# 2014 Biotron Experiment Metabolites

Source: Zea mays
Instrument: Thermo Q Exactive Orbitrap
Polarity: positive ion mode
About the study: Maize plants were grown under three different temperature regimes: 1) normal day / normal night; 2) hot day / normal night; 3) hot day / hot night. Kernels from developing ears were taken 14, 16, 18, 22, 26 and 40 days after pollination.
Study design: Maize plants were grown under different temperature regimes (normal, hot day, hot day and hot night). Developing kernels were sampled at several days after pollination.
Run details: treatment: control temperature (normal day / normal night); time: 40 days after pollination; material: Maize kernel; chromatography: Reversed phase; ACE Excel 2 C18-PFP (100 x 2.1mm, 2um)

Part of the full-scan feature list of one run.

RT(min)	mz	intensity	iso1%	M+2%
6.91	90.527	1.3e7	-	-
6.96	90.527	1.4e7	-	-
6.98	81.521	5.2e6	-	-
7.07	90.527	1.3e7	0	-
7.08	81.521	5.7e6	-	-
7.08	89.507	1.1e6	-	-
7.11	89.507	1.0e6	-	-
7.15	81.521	5.5e6	-	-
7.16	157.084	5.7e6	6	1
7.16	135.102	3.1e6	6	-
7.18	90.527	1.2e7	-	-
7.18	202.565	2.0e6	15	-
7.19	261.131	1.3e6	11	-
7.20	89.507	1.1e6	-	-
7.21	102.034	4.0e7	-	-
7.21	81.521	5.8e6	-	-
7.23	90.527	1.3e7	-	-
7.29	102.035	4.4e7	-	-
7.29	98.513	3.8e6	-	-
7.29	81.521	5.9e6	-	-
7.30	89.507	1.1e6	-	-
7.33	90.527	1.2e7	-	-
7.33	81.521	5.7e6	-	-
7.35	102.035	4.5e7	-	-
7.38	281.150	2.5e6	14	-
7.38	89.507	1.1e6	-	-
7.41	90.527	1.2e7	-	-
7.43	305.157	1.1e6	13	-
7.44	102.035	4.7e7	-	-
7.47	90.527	1.2e7	-	-
7.47	173.030	1.3e6	-	-
7.49	89.507	1.2e6	-	-
7.51	90.527	1.2e7	-	-
7.51	102.035	5.0e7	-	-
7.52	110.021	1.2e7	-	-
7.52	111.021	3.0e6	-	-
7.53	81.521	6.8e6	-	-
7.53	145.035	2.7e6	-	-
7.53	171.993	1.1e6	-	-
7.54	147.031	2.0e6	-	-
